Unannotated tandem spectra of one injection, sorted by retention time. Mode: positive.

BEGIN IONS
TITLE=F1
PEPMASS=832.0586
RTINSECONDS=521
99.086 5
103.043 5
117.094 4
144.076 4
147.065 4
173.105 4
175.129 4
177.113 7
233.106 4
241.102 4
296.166 4
340.720 4
347.213 4
355.264 4
475.219 4
650.753 4
656.619 4
678.452 5
694.353 4
769.504 5
830.530 10
832.061 100
END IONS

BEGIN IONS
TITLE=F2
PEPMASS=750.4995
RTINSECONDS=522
103.041 2
117.091 2
175.136 1
175.143 2
179.100 2
215.161 2
233.171 1
407.334 1
433.247 1
447.304 1
491.279 1
505.333 1
549.323 1
721.493 3
721.991 2
722.500 1
723.452 1
747.492 7
747.821 2
748.151 6
748.494 1
750.498 100
END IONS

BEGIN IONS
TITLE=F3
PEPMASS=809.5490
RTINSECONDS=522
90.979 3
117.089 3
133.088 5
151.084 6
157.122 3
176.941 3
177.119 4
215.146 5
234.173 3
389.250 5
391.191 3
447.299 4
475.810 3
725.471 3
758.037 3
774.546 3
783.519 3
805.991 3
806.420 3
806.515 3
806.635 3
809.546 100
END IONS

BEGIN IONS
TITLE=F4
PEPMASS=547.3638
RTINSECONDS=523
80.950 25
90.979 33
107.050 24
119.089 22
166.096 26
175.143 28
186.122 29
200.931 40
213.113 22
305.153 23
313.238 28
343.225 29
347.214 23
362.829 22
377.168 21
380.740 23
387.237 36
389.255 52
447.296 33
499.419 22
545.371 31
547.359 100
END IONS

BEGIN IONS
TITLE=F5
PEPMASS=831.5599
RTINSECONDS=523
64.026 6
101.105 7
115.079 8
149.092 6
157.103 7
179.100 7
184.121 8
219.124 6
221.142 7
234.170 7
279.178 7
388.252 8
391.392 6
654.430 7
723.161 8
762.504 7
773.501 7
794.555 7
801.536 7
807.154 7
813.532 8
831.561 100
END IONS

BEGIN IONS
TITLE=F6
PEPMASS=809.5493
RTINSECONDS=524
99.080 4
215.146 4
234.180 4
235.157 3
281.165 4
313.189 4
389.253 3
396.110 3
405.211 3
490.333 4
505.371 4
607.408 3
718.134 4
748.505 3
753.474 3
774.015 3
802.176 4
804.174 3
805.501 4
807.455 4
807.572 6
809.545 100
END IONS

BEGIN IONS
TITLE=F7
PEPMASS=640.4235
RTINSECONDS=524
117.091 8
133.087 12
188.105 13
234.877 8
249.098 8
300.890 9
301.212 9
323.879 8
331.693 8
371.234 8
390.858 8
411.756 11
447.299 12
460.809 8
468.290 9
483.289 8
505.350 11
597.354 9
620.743 8
628.399 11
637.742 17
640.423 100
END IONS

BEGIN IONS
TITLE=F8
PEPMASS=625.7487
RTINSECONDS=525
144.078 7
188.105 7
274.953 7
328.237 9
353.967 8
415.973 16
455.994 7
468.282 7
481.277 7
499.777 7
505.344 11
521.314 8
541.010 11
558.034 8
580.443 7
622.034 26
622.730 15
623.036 48
623.216 7
623.381 8
624.040 11
625.746 100
END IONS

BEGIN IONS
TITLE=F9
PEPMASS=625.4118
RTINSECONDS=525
133.084 14
175.137 9
213.107 10
269.941 14
311.948 9
329.964 9
353.193 9
413.979 11
415.974 11
437.242 11
447.298 11
540.014 12
541.007 17
549.359 10
558.017 13
563.379 11
570.733 12
622.035 100
622.714 12
623.038 61
623.382 22
625.410 92
END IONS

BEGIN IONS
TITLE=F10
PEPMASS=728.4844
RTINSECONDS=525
102.105 2
117.090 3
132.993 2
204.152 2
254.146 2
295.005 2
337.146 2
389.219 2
447.292 2
505.334 2
507.338 2
621.372 2
638.390 2
668.777 3
699.482 4
699.985 2
700.040 2
700.479 2
703.457 3
703.798 2
704.787 3
728.484 100
END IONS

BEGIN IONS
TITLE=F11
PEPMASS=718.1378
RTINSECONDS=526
117.054 19
175.131 14
215.126 11
217.084 11
244.143 12
286.965 11
389.218 31
437.238 20
438.294 12
439.214 11
447.264 23
449.282 11
505.298 16
551.842 17
563.364 17
565.348 12
621.377 28
663.787 14
678.460 13
679.426 21
715.239 12
718.132 100
END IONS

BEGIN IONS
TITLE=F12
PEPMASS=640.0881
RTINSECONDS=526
80.058 13
110.062 10
224.129 10
231.102 10
301.147 10
331.213 10
361.229 11
366.691 10
377.211 10
390.849 12
403.242 12
435.232 10
438.764 10
448.303 13
455.279 14
464.255 10
549.343 12
585.401 13
596.384 12
621.427 12
636.307 10
640.088 100
END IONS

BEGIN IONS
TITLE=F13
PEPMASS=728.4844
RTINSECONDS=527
108.083 3
115.075 2
117.095 2
157.102 2
175.132 2
177.124 1
331.170 2
389.217 2
389.246 3
390.224 2
421.236 1
447.257 2
447.302 3
505.299 2
563.369 1
679.434 2
699.485 2
699.980 5
700.586 2
703.787 2
720.063 2
728.485 100
END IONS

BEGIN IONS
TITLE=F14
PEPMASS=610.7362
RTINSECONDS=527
87.043 5
99.080 5
115.074 6
168.054 5
313.196 9
377.124 6
378.136 6
382.229 5
393.208 7
402.250 5
447.300 6
466.295 5
503.216 10
504.215 5
504.246 7
505.302 6
505.348 7
600.143 6
607.367 5
608.045 8
608.392 8
610.735 100
END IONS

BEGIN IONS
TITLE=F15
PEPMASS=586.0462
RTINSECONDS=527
115.078 13
129.090 17
144.075 12
147.103 11
153.097 12
174.998 12
177.110 17
246.141 12
315.031 13
319.143 12
337.229 12
345.697 20
349.190 14
350.210 13
359.210 12
373.744 13
389.251 31
447.296 25
490.790 13
505.326 19
525.326 12
586.045 100
END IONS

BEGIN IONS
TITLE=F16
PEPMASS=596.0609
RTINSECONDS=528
87.047 16
90.985 8
117.091 13
144.084 9
177.108 12
297.180 9
300.986 9
331.203 9
389.254 9
393.212 9
396.257 9
421.235 10
425.741 7
448.305 9
505.334 9
520.814 8
570.361 9
592.691 8
593.410 10
594.080 13
594.284 9
596.060 100
END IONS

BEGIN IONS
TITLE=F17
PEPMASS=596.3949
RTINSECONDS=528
87.050 8
117.093 15
147.067 7
158.126 7
203.113 8
240.182 7
327.232 9
331.211 9
338.197 7
393.211 12
425.257 9
447.301 12
483.285 7
483.788 7
509.298 8
542.327 7
567.339 9
576.697 7
581.354 7
593.474 7
594.030 6
596.392 100
END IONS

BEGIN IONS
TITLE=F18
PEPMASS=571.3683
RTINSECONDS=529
108.085 10
117.088 16
196.027 9
275.103 12
291.233 11
293.183 10
300.880 10
305.199 9
315.197 9
317.255 9
322.869 11
333.152 15
342.850 11
389.248 11
403.243 9
435.225 12
447.305 12
467.794 10
468.284 10
468.786 11
505.348 11
571.365 100
END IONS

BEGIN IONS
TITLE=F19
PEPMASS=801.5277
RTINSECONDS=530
79.063 3
97.068 2
103.038 3
108.085 2
117.091 2
133.086 2
157.122 2
158.125 2
159.105 2
175.131 3
215.151 2
233.169 4
361.201 2
367.271 2
563.376 2
594.348 2
765.515 3
772.529 2
773.025 2
773.549 2
782.158 2
801.528 100
END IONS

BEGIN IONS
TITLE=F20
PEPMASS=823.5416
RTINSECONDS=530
117.092 5
157.120 4
191.090 2
195.149 2
223.123 2
274.981 2
329.157 4
390.257 2
405.217 3
505.344 3
507.318 3
526.348 2
696.412 3
725.089 2
754.477 2
786.532 2
794.527 2
811.488 2
812.270 2
820.520 2
821.002 2
823.543 100
END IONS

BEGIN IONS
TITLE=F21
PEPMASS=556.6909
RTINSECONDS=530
108.089 15
117.091 13
175.145 14
191.027 13
231.113 14
262.935 13
289.129 14
300.884 16
300.947 19
308.907 13
330.700 14
333.290 15
347.162 38
380.246 13
389.211 13
389.250 13
402.249 16
432.770 16
447.295 20
537.685 15
549.359 15
556.690 100
END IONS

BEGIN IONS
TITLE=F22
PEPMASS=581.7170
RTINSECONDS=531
80.056 11
87.049 9
100.087 9
115.073 12
117.090 10
301.141 19
309.214 9
355.080 11
363.207 10
389.248 11
409.273 10
423.846 11
435.657 11
445.277 9
447.298 16
467.325 9
500.308 8
578.688 11
579.355 15
581.716 100
END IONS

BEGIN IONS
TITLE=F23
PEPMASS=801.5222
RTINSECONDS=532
108.084 1
117.089 3
157.108 2
159.156 1
165.079 1
179.114 1
233.170 2
273.184 1
274.185 1
361.178 1
389.248 2
445.272 1
447.346 1
477.265 1
506.329 1
535.307 2
709.434 2
765.737 1
773.019 2
773.510 2
777.782 1
801.522 100
END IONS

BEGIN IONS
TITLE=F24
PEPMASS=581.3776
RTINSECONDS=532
117.090 12
128.955 8
131.072 7
151.153 7
175.127 7
301.146 8
309.191 7
342.216 7
348.905 8
358.190 7
389.249 7
396.239 8
447.289 8
467.329 10
488.985 7
503.881 7
505.330 7
557.181 7
579.012 12
579.047 8
579.347 13
581.376 100
END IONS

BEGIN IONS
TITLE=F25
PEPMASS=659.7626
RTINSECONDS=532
99.083 8
117.090 7
221.116 5
283.185 6
319.180 6
372.192 5
380.235 9
384.363 5
393.214 7
447.289 11
476.285 7
562.368 6
592.369 5
625.376 6
629.542 5
640.386 6
655.370 8
656.425 6
657.115 5
657.388 7
657.790 6
659.759 100
END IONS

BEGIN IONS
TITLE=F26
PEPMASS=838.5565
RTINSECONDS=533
104.045 3
115.071 3
117.089 7
151.090 3
166.130 3
175.130 3
186.120 3
226.948 4
233.173 4
267.166 3
389.247 3
390.253 3
505.329 3
551.337 5
621.407 3
667.425 3
783.515 3
787.710 3
835.526 3
836.035 3
836.740 3
838.558 100
END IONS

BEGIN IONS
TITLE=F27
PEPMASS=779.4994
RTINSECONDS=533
87.044 1
108.086 1
115.070 2
117.090 2
327.217 1
375.193 1
389.245 2
491.280 1
505.332 1
545.353 1
549.328 1
563.362 1
723.442 1
737.800 2
738.147 2
750.505 1
750.991 1
751.500 2
755.972 1
777.350 1
777.985 1
779.499 100
END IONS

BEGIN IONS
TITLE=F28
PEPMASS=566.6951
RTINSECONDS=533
87.041 8
117.087 13
157.098 8
157.130 8
158.960 12
176.057 8
223.814 8
226.945 8
237.985 8
257.134 8
278.901 10
294.925 9
312.320 9
313.198 9
322.854 8
343.865 8
397.894 8
433.261 8
447.281 10
457.819 9
490.298 12
566.693 100
END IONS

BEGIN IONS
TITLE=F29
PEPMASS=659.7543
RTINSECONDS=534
87.047 7
133.083 7
144.075 6
162.999 10
173.119 6
175.128 6
205.139 6
255.152 7
293.684 5
313.192 7
397.224 8
398.902 6
425.193 7
447.283 6
462.258 6
483.316 6
541.333 6
612.706 8
639.381 6
657.660 6
657.728 7
659.753 100
END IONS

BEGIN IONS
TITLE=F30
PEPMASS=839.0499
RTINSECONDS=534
87.043 5
89.061 3
99.082 3
133.083 3
158.960 4
164.151 3
186.128 3
226.947 7
290.033 3
362.940 3
389.246 5
435.245 3
619.395 4
649.811 3
763.479 3
783.496 5
831.269 3
835.018 4
835.487 3
836.815 3
837.519 6
839.049 100
END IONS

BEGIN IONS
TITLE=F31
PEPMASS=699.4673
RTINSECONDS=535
99.076 1
117.087 2
175.131 1
284.918 1
319.146 1
383.290 1
389.246 1
447.287 1
448.297 1
505.326 1
506.338 1
630.061 1
673.758 1
674.107 1
674.433 1
674.771 1
675.107 1
679.449 2
685.999 1
691.354 1
691.725 1
699.468 100
END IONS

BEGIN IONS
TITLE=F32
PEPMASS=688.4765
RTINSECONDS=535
115.074 27
117.090 87
151.084 32
176.135 29
255.154 28
313.193 37
331.202 34
371.236 50
389.245 99
396.221 26
429.277 34
447.289 71
448.293 34
505.331 100
506.340 32
563.371 31
564.373 34
621.411 64
622.422 30
644.740 25
679.451 37
680.457 33
END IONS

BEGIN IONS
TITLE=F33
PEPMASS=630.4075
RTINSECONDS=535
99.078 11
117.090 8
133.087 8
157.122 8
175.134 8
195.094 9
309.185 6
331.101 10
332.102 8
388.272 8
389.211 8
389.246 7
432.262 9
433.264 9
447.279 7
476.282 7
505.327 14
553.313 8
563.360 10
627.379 13
627.716 14
630.406 100
END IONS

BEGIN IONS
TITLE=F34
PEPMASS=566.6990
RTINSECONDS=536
158.963 100
162.995 62
165.009 50
203.109 46
226.950 68
284.289 56
285.301 52
322.868 65
383.285 42
389.236 44
389.719 47
402.251 44
403.244 43
424.262 54
447.758 46
461.270 48
477.298 50
493.301 45
548.846 43
563.363 61
564.035 55
566.697 50
END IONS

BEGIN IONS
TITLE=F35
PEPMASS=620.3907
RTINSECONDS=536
117.094 21
157.121 17
331.951 21
347.196 16
349.175 18
363.154 22
367.203 18
375.220 16
393.213 16
393.967 26
396.213 24
396.712 18
413.967 18
455.979 33
461.287 16
475.992 46
477.983 46
478.976 19
540.001 100
558.006 51
617.076 17
620.392 89
END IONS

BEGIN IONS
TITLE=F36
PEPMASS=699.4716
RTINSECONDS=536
89.059 1
115.072 1
117.088 2
133.084 1
175.131 2
226.950 1
331.212 1
387.228 1
388.242 1
389.249 1
396.230 1
447.290 3
448.295 1
468.280 1
483.289 1
545.358 1
561.352 1
563.366 1
563.867 1
679.451 1
697.178 1
699.470 100
END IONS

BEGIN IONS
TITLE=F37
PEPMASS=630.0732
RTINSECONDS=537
99.082 4
103.071 4
117.094 7
146.090 5
255.157 5
313.194 6
316.241 5
331.105 5
363.194 5
389.243 6
421.232 5
447.280 6
469.780 4
505.323 7
563.379 6
583.354 7
611.355 5
627.388 6
627.451 8
628.406 8
628.516 4
630.071 100
END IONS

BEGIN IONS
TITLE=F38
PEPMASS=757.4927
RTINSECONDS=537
99.079 2
115.073 2
116.110 2
117.090 3
175.129 3
219.162 2
233.174 2
331.170 2
358.184 2
389.217 2
435.262 2
505.297 2
563.336 2
564.367 2
570.362 2
621.383 3
679.424 2
728.491 4
728.983 3
729.479 2
755.460 2
757.493 100
END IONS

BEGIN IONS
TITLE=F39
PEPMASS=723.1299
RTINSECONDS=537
177.108 6
200.892 5
233.175 5
352.724 5
375.712 5
425.763 5
440.771 7
483.783 5
521.334 6
527.318 5
550.353 9
565.342 5
609.355 7
664.104 6
664.155 5
677.962 5
693.422 5
720.116 6
720.468 18
720.775 6
721.481 53
723.130 100
END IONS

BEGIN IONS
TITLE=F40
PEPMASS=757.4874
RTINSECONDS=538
157.115 2
161.083 2
175.132 2
233.174 2
242.890 2
255.157 2
313.174 2
374.220 2
389.243 6
447.271 2
505.322 2
505.424 2
593.368 2
662.271 2
692.574 2
697.480 2
697.786 2
709.126 2
719.478 2
728.490 5
728.982 4
757.486 100
END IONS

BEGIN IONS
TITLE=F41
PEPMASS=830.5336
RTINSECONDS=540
103.037 2
117.091 3
131.071 2
147.059 2
175.133 3
186.122 4
233.170 2
244.159 2
390.255 3
424.702 2
447.289 2
593.343 2
709.413 2
767.467 2
773.505 2
786.188 3
795.523 2
801.535 2
802.029 2
802.545 3
825.508 2
830.534 100
END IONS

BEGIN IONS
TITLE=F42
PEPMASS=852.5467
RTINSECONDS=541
108.083 2
117.090 3
117.112 2
147.076 3
157.099 5
186.121 5
194.105 2
252.144 3
270.910 2
273.161 3
291.203 2
295.176 3
347.163 3
389.240 4
406.234 2
447.288 3
549.828 3
637.370 3
695.437 4
824.566 4
841.534 2
852.545 100
END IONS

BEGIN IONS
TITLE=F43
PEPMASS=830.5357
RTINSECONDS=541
99.078 3
103.041 2
103.055 1
108.084 2
115.076 1
137.109 1
215.145 2
389.248 2
447.284 3
505.312 2
651.375 2
656.923 2
710.427 2
767.484 1
786.030 1
786.483 2
786.834 2
801.541 2
803.043 2
808.849 1
828.189 2
830.537 100
END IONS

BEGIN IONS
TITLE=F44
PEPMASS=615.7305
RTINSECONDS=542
87.042 8
107.048 7
111.071 7
147.098 7
166.090 7
205.103 7
288.142 7
327.222 7
329.236 14
330.239 15
331.689 7
349.174 8
389.243 12
393.218 13
405.248 9
446.282 8
505.309 9
563.378 7
578.363 7
593.364 7
613.439 7
615.729 100
END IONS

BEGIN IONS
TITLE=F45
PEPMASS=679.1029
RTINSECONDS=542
87.043 4
89.062 3
99.083 3
108.083 6
117.089 7
157.132 3
166.090 3
177.110 6
197.112 4
389.253 3
389.298 3
391.226 4
491.279 3
497.311 4
624.407 5
657.809 4
669.403 4
676.078 4
676.426 4
677.058 3
677.455 4
679.103 100
END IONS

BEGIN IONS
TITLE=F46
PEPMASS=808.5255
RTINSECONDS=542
87.044 3
97.066 1
108.085 2
117.090 3
157.115 2
175.131 2
291.204 2
371.236 2
375.186 3
433.234 2
434.236 2
447.288 2
505.331 2
549.318 2
607.362 2
665.393 2
760.442 1
779.525 3
781.027 2
781.483 2
786.497 2
808.524 100
END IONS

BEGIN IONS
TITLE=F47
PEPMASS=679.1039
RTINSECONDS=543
117.088 4
157.118 5
175.129 5
183.107 4
319.171 4
352.237 3
369.211 3
405.236 4
437.222 4
439.276 3
476.572 3
479.280 4
483.305 3
491.795 5
534.834 3
593.374 4
595.365 3
607.355 3
655.377 3
676.420 5
677.433 5
679.102 100
END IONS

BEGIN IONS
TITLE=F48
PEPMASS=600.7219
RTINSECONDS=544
97.068 7
104.042 7
144.075 7
179.113 7
261.122 8
361.178 11
396.731 7
447.285 7
453.766 9
483.786 7
489.306 7
493.118 7
507.350 8
531.350 8
539.340 7
563.647 10
579.368 7
583.390 9
595.367 8
598.029 7
598.383 7
600.720 100
END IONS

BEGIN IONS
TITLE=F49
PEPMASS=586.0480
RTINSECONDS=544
89.058 10
101.093 6
126.045 6
175.132 8
233.168 8
300.136 7
316.148 6
319.172 9
331.206 9
364.205 6
374.225 6
377.208 12
389.248 8
432.256 10
445.274 7
447.284 9
448.287 7
490.306 11
505.328 11
561.683 7
584.029 6
586.045 100
END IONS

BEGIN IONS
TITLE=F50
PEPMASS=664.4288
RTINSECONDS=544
131.069 5
133.081 6
177.111 5
411.214 5
448.287 4
454.281 4
476.278 8
477.302 4
483.812 4
491.310 4
505.335 5
521.296 5
535.345 5
597.347 4
609.731 7
623.384 6
661.739 8
661.804 4
662.068 5
662.415 4
662.759 5
664.429 100
END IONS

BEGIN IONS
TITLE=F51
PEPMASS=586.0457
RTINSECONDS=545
117.091 5
175.133 7
186.124 6
255.163 8
299.134 8
312.093 6
313.194 8
316.173 6
333.194 6
351.219 11
352.215 6
381.222 6
418.243 7
435.256 6
479.267 7
505.325 8
506.334 6
518.312 6
519.335 6
572.841 6
584.397 9
586.044 100
END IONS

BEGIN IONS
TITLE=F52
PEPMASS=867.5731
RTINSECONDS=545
157.118 3
169.120 2
175.133 3
186.117 2
215.136 2
371.233 4
505.328 3
507.310 2
517.290 2
743.139 2
783.491 3
798.003 2
801.507 2
803.015 2
807.686 3
857.592 2
864.189 3
864.893 3
865.211 3
865.542 3
865.593 3
867.573 100
END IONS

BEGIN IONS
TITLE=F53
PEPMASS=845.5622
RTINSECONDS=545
47.003 2
103.075 2
115.072 4
117.090 3
157.118 3
175.129 2
177.109 4
186.122 3
215.141 2
233.177 2
313.195 2
389.248 2
447.298 2
449.256 2
507.311 2
653.433 2
739.470 2
757.480 2
797.506 2
842.021 2
843.566 2
845.559 100
END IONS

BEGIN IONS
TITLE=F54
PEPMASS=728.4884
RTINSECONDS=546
115.074 1
117.089 1
175.129 1
177.112 1
186.121 1
234.175 1
313.194 1
331.204 1
371.232 1
389.251 2
403.236 1
425.250 1
447.286 2
505.334 1
506.328 1
563.375 2
621.407 1
679.445 1
708.115 1
720.932 1
723.345 1
728.489 100
END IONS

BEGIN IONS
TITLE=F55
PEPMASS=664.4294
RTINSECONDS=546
103.039 10
117.090 5
144.071 8
331.203 5
410.260 6
419.226 4
447.288 7
449.291 4
462.277 5
493.297 5
505.331 8
549.334 5
563.367 6
586.350 5
593.377 4
609.406 5
609.737 5
610.078 5
623.394 5
661.404 7
661.441 5
664.428 100
END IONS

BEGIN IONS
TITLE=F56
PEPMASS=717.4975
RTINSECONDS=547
99.079 15
108.086 18
117.090 60
157.122 25
175.131 23
233.172 30
313.192 27
329.191 18
331.206 34
371.231 15
389.247 100
447.287 66
448.289 16
503.314 17
505.328 64
506.332 31
563.369 67
564.371 16
619.395 19
621.409 52
622.420 18
679.446 24
END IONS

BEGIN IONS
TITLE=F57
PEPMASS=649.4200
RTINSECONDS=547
87.045 4
99.079 4
133.084 3
175.126 4
331.207 3
363.193 3
371.224 4
374.225 5
380.235 4
382.212 5
389.252 3
407.216 4
439.264 3
447.276 5
495.269 3
505.320 4
567.333 4
622.422 4
647.054 5
647.460 6
647.727 3
649.417 100
END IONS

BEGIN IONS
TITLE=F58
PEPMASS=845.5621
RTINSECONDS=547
157.124 2
197.114 2
244.168 2
371.231 2
381.203 3
389.249 3
390.247 2
447.286 2
449.273 3
451.269 2
487.313 2
505.338 2
621.426 2
623.381 3
624.386 2
737.478 2
739.486 4
756.666 2
795.563 2
797.509 2
820.403 2
845.560 100
END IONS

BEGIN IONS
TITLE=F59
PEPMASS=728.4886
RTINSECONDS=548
115.073 1
117.091 1
157.125 1
313.190 1
319.185 1
331.210 1
363.199 1
389.249 1
431.266 1
437.226 1
447.286 1
503.304 1
505.336 1
506.332 1
563.372 1
564.363 2
619.395 1
621.413 2
622.421 1
679.439 1
725.439 1
728.488 100
END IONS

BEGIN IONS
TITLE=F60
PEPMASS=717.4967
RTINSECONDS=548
115.074 29
117.090 84
133.085 32
175.130 39
233.167 37
255.151 36
291.214 24
313.193 33
331.204 37
371.236 50
389.248 76
390.248 24
432.267 26
447.286 100
448.286 29
505.329 60
506.331 41
563.372 62
564.375 36
621.408 36
679.454 29
714.133 24
END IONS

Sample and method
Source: Mus musculus
Instrument: maXis
Study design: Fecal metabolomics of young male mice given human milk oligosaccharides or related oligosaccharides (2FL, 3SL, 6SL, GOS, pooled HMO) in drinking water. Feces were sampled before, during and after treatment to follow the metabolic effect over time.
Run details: treatment stage: Treatment; time: day of treatment: d7; material: feces; method: C18 reverse phase, positive ESI LC-MS/MS; treatment: 2FL in drinking water
